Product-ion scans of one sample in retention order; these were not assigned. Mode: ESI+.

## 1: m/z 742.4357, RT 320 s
517.315:999 131.049:383 397.236:231 742.438:213 355.226:165 337.216:134 415.248:121 163.039:103 701.354:102 277.106:87 499.303:86 189.128:73 379.227:63 369.243:58 607.935:53 706.396:46 373.232:45 216.008:43 397.192:41

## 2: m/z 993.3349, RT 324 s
993.335:999 175.036:458 798.268:428 797.259:212 467.168:160 201.036:102 453.152:86 439.137:68 963.331:64 185.042:61 113.021:56 783.249:53 619.215:53 769.267:48 163.075:46 440.144:40 394.140:40 381.114:33 603.204:32 799.273:31 812.254:26 202.045:26 798.409:25 131.049:23 203.052:23 83.011:22

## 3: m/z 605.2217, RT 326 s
605.219:999 587.209:659 531.146:256 131.049:29

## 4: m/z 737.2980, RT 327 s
737.297:999 555.219:863 205.068:235 455.130:188 317.099:185 525.209:59 231.099:39

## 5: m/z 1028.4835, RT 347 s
483.310:999 465.300:249 123.081:148 131.049:99

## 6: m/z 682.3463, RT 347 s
485.316:999 484.313:387 682.346:290 467.306:263 483.310:251 123.080:192 466.303:111 124.084:94 465.299:75 449.295:55 407.284:45 601.318:44 425.296:42

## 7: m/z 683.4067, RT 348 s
486.319:999 485.317:603 484.313:502 503.336:299 468.311:256 123.081:237 466.303:173 467.307:169 483.311:114 327.230:107 124.084:105 383.257:68 450.300:68 189.127:52 449.296:49 602.329:44 448.294:43 504.331:42 121.101:42

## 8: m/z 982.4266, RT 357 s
425.195:999 351.122:541 393.168:427 339.122:209 319.096:137 413.195:125 167.070:99 147.044:73 175.075:61 163.075:59 353.138:54 341.137:53 193.086:48 191.070:46 137.060:43 351.161:42 443.205:42

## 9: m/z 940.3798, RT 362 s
285.039:999 431.097:620 257.044:154 395.077:99 349.070:88 111.044:84 413.085:81 303.050:75 147.044:74 267.028:57

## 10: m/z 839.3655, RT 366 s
839.366:999 163.075:163 131.049:106 164.079:58 657.294:51 673.925:42 517.263:39 158.063:30 269.835:29 166.125:29 132.053:28

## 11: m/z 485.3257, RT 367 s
485.323:999 467.315:450 127.112:175 135.080:173 109.101:164 123.080:149 189.127:147 147.117:100 125.096:89 449.303:87 107.086:78 124.084:75 151.112:72 95.086:72 171.117:71 159.116:66 177.054:63 309.222:57 89.031:56 333.663:53 69.071:49 323.201:49 402.141:49 347.146:48

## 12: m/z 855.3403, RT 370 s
855.339:999 365.121:180 440.144:115 437.176:79 185.057:35 334.889:33 561.232:29 185.042:27 201.036:24 257.115:19 632.704:19 591.246:18 360.410:16 115.149:15 127.129:15

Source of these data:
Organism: Veronicastrum virginicum
Mass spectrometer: Orbitrap Fusion
Setting: botanical garden, adult live plants
Material: stem
Title: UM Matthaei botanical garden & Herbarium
